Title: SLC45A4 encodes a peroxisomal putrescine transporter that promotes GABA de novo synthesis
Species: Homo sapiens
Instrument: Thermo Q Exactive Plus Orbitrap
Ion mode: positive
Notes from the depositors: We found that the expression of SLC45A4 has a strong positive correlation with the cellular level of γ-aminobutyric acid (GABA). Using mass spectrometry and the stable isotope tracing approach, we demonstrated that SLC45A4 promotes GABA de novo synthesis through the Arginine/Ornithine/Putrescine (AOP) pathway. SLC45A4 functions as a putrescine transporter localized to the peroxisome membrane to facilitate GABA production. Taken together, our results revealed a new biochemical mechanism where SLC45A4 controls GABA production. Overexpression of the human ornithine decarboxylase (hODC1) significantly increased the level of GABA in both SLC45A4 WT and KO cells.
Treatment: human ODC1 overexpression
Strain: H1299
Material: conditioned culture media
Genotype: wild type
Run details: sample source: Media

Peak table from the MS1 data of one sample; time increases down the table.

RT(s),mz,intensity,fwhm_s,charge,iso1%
238,610.930,5.3e4,11,-,-
238,323.197,5.0e4,2,-,-
238,338.108,5.0e4,18,-,-
238,357.283,4.5e4,5,-,-
239,672.409,6.7e4,11,-,-
239,250.057,4.5e4,5,-,-
239,201.976,6.1e4,32,-,-
240,115.062,2.1e5,7,-,-
240,402.211,5.9e4,8,-,-
240,437.291,4.9e4,3,-,-
240,176.140,2.0e5,6,-,-
240,289.070,8.0e4,11,-,-
240,258.030,4.9e4,12,-,-
240,373.175,4.6e4,4,-,-
241,335.182,9.9e4,9,-,-
241,540.834,4.6e4,2,-,-
241,721.507,4.5e4,6,-,-
241,420.279,2.4e5,8,-,-
241,401.207,2.1e5,7,-,-
241,612.961,1.2e5,4,-,-
241,457.304,5.3e4,7,-,-
241,385.278,4.8e4,10,-,-
241,248.043,7.5e4,13,-,-
242,342.239,5.6e4,8,-,-
242,196.155,5.3e4,14,-,-
242,151.197,4.9e4,10,-,-
242,173.129,1.6e5,16,-,-
242,87.100,1.5e5,12,-,-
242,598.943,9.6e4,4,-,-
242,132.150,5.8e4,11,-,-
242,358.162,4.8e4,5,-,-
243,89.048,6.5e4,11,-,-
243,368.425,4.6e4,3,-,-
243,363.118,4.5e4,8,-,-
244,581.918,2.7e5,11,1,23
244,555.891,1.8e5,8,-,-
244,293.196,5.6e4,103,-,-
244,430.265,5.9e4,12,-,-
244,222.149,4.7e4,9,-,-
246,492.317,1.3e5,9,-,-
246,606.871,5.8e4,12,-,-
246,459.304,4.7e4,2,-,-
246,163.112,6.0e4,231,-,-
246,562.846,5.3e4,10,-,-
246,460.312,5.2e4,14,-,-
246,121.125,4.8e4,6,-,-
246,222.113,4.7e4,1,-,-
247,657.944,2.2e5,11,-,-
247,567.904,7.5e4,6,-,-
247,267.172,4.8e4,2,-,-
248,169.127,5.9e4,110,-,-
248,203.934,6.1e4,33,-,-
249,300.114,6.0e4,23,-,-
249,539.899,4.9e4,4,-,-
249,595.915,2.2e5,9,-,-
249,587.909,7.2e4,7,-,-
249,385.278,4.6e4,7,-,-
249,643.929,2.2e5,6,1,21
249,562.895,1.4e5,6,-,-
249,521.868,1.2e5,6,-,-
249,605.867,8.2e4,3,-,-
249,407.284,7.8e4,27,-,-
249,529.886,6.9e4,5,-,-
249,298.186,6.0e4,43,-,-
249,197.122,5.6e4,10,-,-
249,544.904,5.5e4,5,-,-
249,302.197,5.3e4,68,-,-
249,655.949,4.5e4,5,-,-
250,550.875,1.4e5,6,-,-
250,250.165,5.9e4,6,-,-
250,658.947,5.9e4,5,-,-
250,555.864,5.8e4,4,-,-
250,107.071,5.7e4,116,-,-
250,289.293,5.3e4,99,-,-
250,512.859,7.3e4,6,-,-
250,496.304,5.9e4,29,-,-
250,168.138,5.3e4,8,-,-
251,179.128,4.5e4,7,-,-
252,242.100,5.9e4,56,-,-
252,151.197,6.0e4,7,-,-
252,150.179,5.5e4,8,-,-
253,129.139,5.1e4,4,-,-
253,239.089,1.1e5,24,-,-
253,446.260,6.2e4,17,-,-
253,232.023,4.9e4,16,-,-
254,495.868,5.9e4,7,-,-
254,271.115,4.6e4,2,-,-
254,564.359,4.5e4,3,-,-
254,593.939,6.4e4,4,-,-
254,533.886,6.4e4,5,-,-
254,610.931,5.0e4,2,-,-
254,415.278,5.0e4,8,-,-
254,253.191,5.0e4,29,-,-
254,588.959,2.8e5,6,-,-
254,595.933,2.4e5,5,-,-
254,581.917,1.9e5,7,1,26
254,591.938,1.4e5,3,-,-
254,550.914,1.3e5,6,-,-
254,539.880,9.0e4,6,-,-
254,567.883,6.7e4,14,-,-
254,599.914,5.7e4,6,-,-
254,616.919,5.4e4,2,-,-
254,573.912,5.2e4,5,-,-
254,278.212,5.0e4,7,-,-
254,584.861,4.6e4,2,-,-
255,612.944,2.6e5,6,1,27
255,657.944,1.6e5,6,-,-
255,619.883,6.2e4,5,-,-
255,605.867,7.6e4,5,-,-
255,127.062,5.0e4,24,-,-
255,617.948,4.8e4,4,-,-
255,268.212,4.8e4,19,-,-
255,558.877,4.8e4,4,-,-
255,643.929,2.4e5,7,1,21
255,521.867,1.3e5,6,-,-
255,264.144,6.4e4,55,-,-
255,512.895,6.3e4,5,-,-
255,93.022,5.9e4,48,-,-
255,400.254,5.7e4,5,-,-
255,389.258,4.6e4,4,-,-
256,570.940,2.1e5,6,-,-
256,581.899,2.0e5,6,-,-
256,562.895,1.5e5,6,-,-
256,148.114,1.2e5,6,-,-
256,509.847,1.1e5,9,-,-
256,570.881,7.2e4,7,-,-
256,536.886,5.7e4,5,-,-
256,606.871,5.2e4,4,-,-
256,589.962,5.2e4,5,-,-
256,585.897,5.2e4,5,-,-
256,222.113,5.1e4,11,-,-
256,100.051,7.6e4,19,-,-
257,117.066,5.2e4,18,-,-
257,75.101,4.7e4,13,-,-
257,196.155,4.6e4,15,-,-
257,74.061,4.6e4,38,-,-
257,565.892,1.6e5,7,-,-
257,598.928,1.3e5,8,-,-
257,402.234,8.5e4,31,-,-
257,388.212,7.3e4,26,-,-
257,156.102,6.4e4,36,-,-
257,182.139,4.8e4,66,-,-
257,235.118,4.6e4,15,-,-
257,629.913,1.4e5,9,-,-
257,322.186,6.8e4,46,-,-
257,602.926,6.2e4,8,-,-
257,596.915,5.0e4,5,-,-
258,385.210,1.0e5,25,-,-
258,524.863,9.7e4,8,-,-
258,179.118,6.6e4,82,-,-
258,304.285,4.7e4,25,-,-
258,353.117,1.7e5,20,-,-
258,172.058,9.8e4,22,-,-
258,322.213,5.1e4,26,-,-
259,192.123,8.1e4,40,-,-
259,262.113,6.8e4,27,-,-
259,138.066,6.1e4,142,-,-
259,393.265,5.9e4,33,-,-
259,276.003,5.7e4,95,-,-
260,238.165,5.6e4,115,-,-
261,393.298,1.4e5,25,-,-
261,338.108,1.0e5,24,-,-
261,180.102,7.3e4,53,-,-
262,128.954,6.9e4,24,-,-
262,157.084,4.6e4,6,-,-
262,90.092,1.6e5,25,-,-
262,210.185,4.6e4,13,-,-
263,101.071,2.1e5,10,-,-
263,399.178,1.3e5,36,-,-
263,224.186,8.1e4,90,-,-
263,392.265,1.3e5,18,-,-
263,595.935,9.2e4,5,-,-
263,430.266,5.7e4,5,-,-
263,172.097,4.7e4,9,-,-
264,121.040,5.2e4,30,-,-
264,591.938,1.3e5,3,-,-
264,611.944,5.9e4,2,-,-
264,605.867,5.5e4,8,-,-
264,567.940,4.7e4,4,-,-
264,602.926,4.5e4,4,-,-
264,550.875,2.1e5,6,-,-
264,219.134,1.8e5,65,-,-
264,103.087,1.1e5,34,-,-
264,615.898,9.4e4,5,-,-
264,567.904,9.2e4,5,-,-
264,587.909,9.0e4,6,-,-
264,558.877,6.0e4,6,-,-
264,536.859,6.0e4,11,-,-
264,183.077,5.8e4,37,-,-
264,247.227,5.4e4,29,-,-
264,184.133,5.3e4,39,-,-
265,524.882,1.1e5,6,-,-
265,221.140,1.0e5,28,-,-
265,527.876,9.2e4,6,-,-
265,226.144,7.4e4,52,-,-
265,240.131,5.1e4,2,-,-
265,437.291,5.1e4,3,-,-
265,161.081,4.8e4,3,-,-
265,358.207,1.5e5,24,-,-
265,120.102,4.5e4,11,-,-
266,158.190,4.8e4,15,-,-
266,512.859,1.6e5,6,-,-
266,555.925,1.0e5,7,-,-
266,539.900,5.5e4,4,-,-
266,572.892,1.8e5,6,-,-
266,555.866,1.6e5,5,-,-
266,529.886,1.2e5,6,-,-
266,194.147,7.5e4,48,-,-
266,474.249,7.1e4,7,-,-
266,244.264,6.4e4,51,-,-
266,252.181,6.3e4,38,-,-
266,200.201,6.2e4,96,-,-
267,138.066,4.8e4,9,-,-
267,152.071,6.3e4,45,-,-
267,191.128,4.6e4,25,-,-
268,235.154,8.1e4,34,-,-
268,111.067,7.6e4,24,-,-
268,306.264,6.0e4,29,-,-
268,185.129,5.8e4,44,-,-
268,181.134,5.6e4,33,-,-
268,230.175,5.2e4,4,-,-
268,198.186,6.3e4,44,-,-
268,192.139,6.2e4,84,-,-
268,123.117,4.6e4,7,-,-
269,106.087,1.6e5,37,-,-
269,138.055,6.4e4,50,-,-
269,202.144,6.1e4,82,-,-
269,157.170,5.3e4,37,-,-
269,256.264,5.2e4,32,-,-
269,257.100,2.3e5,17,-,-
269,130.061,5.7e4,66,-,-
269,248.043,5.7e4,11,-,-
269,204.102,4.8e4,31,-,-
270,234.134,1.2e5,38,-,-
270,150.179,8.6e4,8,-,-
270,129.139,8.4e4,6,-,-
270,84.056,7.7e4,43,-,-
270,177.038,6.5e4,21,-,-
270,115.076,6.0e4,45,-,-
270,188.128,5.9e4,36,-,-
270,209.129,5.9e4,30,-,-
270,222.149,5.1e4,104,-,-
270,172.097,5.0e4,25,-,-
270,207.124,4.9e4,29,-,-
270,197.122,4.8e4,13,-,-
270,167.013,1.2e5,18,-,-
270,219.110,1.1e5,27,-,-
270,113.071,8.7e4,125,-,-
270,151.197,7.8e4,15,-,-
270,164.079,7.6e4,34,-,-
270,264.254,6.2e4,38,-,-
270,126.067,5.9e4,41,-,-
270,323.197,5.6e4,49,-,-
270,179.128,5.1e4,20,-,-
270,278.212,5.0e4,15,-,-
270,114.067,4.7e4,23,-,-
270,247.154,4.5e4,13,-,-
270,245.096,1.0e5,6,-,-
270,235.118,7.0e4,19,-,-
270,195.149,6.2e4,84,-,-
270,155.076,5.0e4,30,-,-
270,213.160,4.8e4,17,-,-
270,430.266,4.8e4,3,-,-
271,156.139,1.8e5,36,-,-
271,200.128,1.2e5,34,-,-
271,133.099,9.5e4,10,-,-
271,101.060,6.7e4,51,-,-
271,123.081,4.9e4,9,-,-
271,135.003,1.2e5,5,-,-
271,206.139,1.1e5,72,-,-
271,186.113,5.4e4,36,-,-
271,168.138,5.1e4,36,-,-
271,316.126,5.1e4,7,-,-
271,488.395,4.5e4,7,-,-
271,195.114,1.3e5,37,-,-
271,105.034,1.0e5,35,-,-
271,184.986,6.2e4,14,-,-
271,183.102,6.0e4,92,-,-
271,146.980,5.1e4,5,-,-
271,175.108,4.8e4,11,-,-
271,174.113,4.8e4,18,-,-
272,185.081,6.5e4,81,-,-
272,680.480,6.0e4,7,-,-
272,256.155,5.3e4,16,-,-
272,415.278,5.0e4,8,-,-
272,210.185,4.7e4,9,-,-
272,296.171,4.6e4,9,-,-
272,253.128,2.6e5,6,-,-
272,226.180,1.9e5,35,-,-
272,148.097,1.5e5,35,-,-
272,252.144,1.3e5,19,-,-
272,380.255,9.0e4,16,-,-
272,141.066,7.0e4,52,-,-
272,301.213,6.8e4,42,-,-
272,174.149,6.8e4,22,-,-
272,379.070,6.6e4,9,-,-
272,86.061,5.8e4,156,-,-
272,132.055,5.8e4,3,-,-
272,363.228,5.7e4,58,-,-
272,267.196,5.4e4,27,-,-
272,129.019,5.4e4,7,-,-
272,169.978,5.1e4,3,-,-
272,325.213,4.7e4,5,-,-
272,496.305,4.7e4,3,-,-
272,268.212,4.6e4,7,-,-
272,167.107,4.6e4,11,-,-
272,606.871,5.8e4,28,-,-
272,243.065,5.7e4,28,-,-
272,291.253,5.0e4,57,-,-
272,267.180,4.7e4,7,-,-
273,244.998,8.5e4,7,-,-
273,153.103,6.7e4,111,-,-
273,524.881,6.4e4,3,-,-
273,88.040,6.0e4,35,-,-
273,385.278,5.1e4,3,-,-
273,161.081,4.9e4,4,-,-
273,121.040,4.7e4,7,-,-
273,139.087,4.7e4,27,-,-
273,324.202,4.6e4,5,-,-
273,562.895,1.2e5,4,-,-
273,591.938,1.2e5,4,-,-
273,584.918,1.1e5,5,-,-
273,574.942,1.1e5,5,-,-
273,601.946,8.0e4,4,-,-
273,158.118,7.1e4,19,-,-
273,509.847,6.9e4,4,-,-
273,567.901,6.7e4,5,-,-
273,644.951,6.1e4,4,-,-
273,582.921,6.0e4,4,-,-
273,533.887,5.8e4,4,-,-
273,586.964,5.1e4,3,-,-
273,295.159,4.9e4,8,-,-
273,160.097,4.8e4,8,-,-
273,179.057,4.7e4,9,-,-
273,119.086,4.6e4,17,-,-
273,186.149,4.6e4,3,-,-
274,167.118,6.0e4,154,-,-
274,266.175,5.2e4,24,-,-
274,581.919,2.3e5,5,-,-
274,605.867,1.2e5,4,-,-
274,521.868,9.6e4,5,-,-
274,478.859,9.3e4,5,-,-
274,627.922,7.3e4,4,-,-
274,524.863,6.1e4,4,-,-
274,591.851,4.7e4,2,-,-
275,643.929,7.6e4,4,-,-
275,657.945,7.2e4,5,-,-
275,559.921,7.1e4,5,-,-
275,120.056,5.7e4,77,-,-
275,357.088,2.0e5,9,-,-
275,619.883,1.1e5,4,-,-
275,589.962,5.8e4,5,-,-
275,400.255,5.3e4,16,-,-
275,496.305,6.1e4,26,-,-
275,388.212,5.5e4,14,-,-
275,322.213,5.2e4,31,-,-
275,269.090,5.1e4,4,-,-
276,168.077,5.2e4,6,-,-
276,198.149,4.7e4,30,-,-
277,268.212,4.6e4,9,-,-
277,151.197,5.4e4,2,-,-
278,366.140,8.6e4,14,-,-
278,150.179,5.4e4,6,-,-
280,657.945,9.4e4,5,-,-
280,612.941,1.7e5,6,-,-
280,420.280,1.6e5,42,-,-
280,567.942,1.5e5,5,-,-
280,591.938,1.4e5,4,-,-
280,574.913,1.4e5,4,-,-
280,573.912,1.1e5,6,-,-
280,601.923,9.8e4,5,-,-
280,596.938,9.6e4,4,-,-
280,595.915,9.6e4,6,-,-
280,562.895,7.8e4,4,-,-
280,512.896,7.1e4,8,-,-
280,586.964,6.6e4,6,-,-
280,598.945,6.2e4,3,-,-
280,533.887,6.0e4,11,-,-
280,542.894,5.9e4,4,-,-
280,616.918,4.6e4,2,-,-
281,203.934,4.9e4,27,-,-
281,598.913,1.9e5,6,1,25
281,550.915,1.6e5,6,-,-
281,555.891,1.4e5,3,-,-
281,580.910,1.4e5,5,-,-
281,478.860,1.2e5,6,-,-
281,593.938,1.1e5,6,-,-
281,495.869,7.6e4,12,-,-
281,556.886,6.5e4,5,-,-
281,668.823,5.5e4,6,-,-
281,521.868,5.3e4,4,-,-
281,460.312,4.6e4,18,-,-
281,74.061,4.5e4,21,-,-
281,613.943,6.6e4,4,-,-
282,264.254,4.7e4,6,-,-
282,146.081,4.5e4,3,-,-
282,577.913,9.5e4,6,-,-
283,289.293,5.1e4,43,-,-
283,242.100,1.1e5,10,-,-
284,220.118,1.7e5,9,-,-
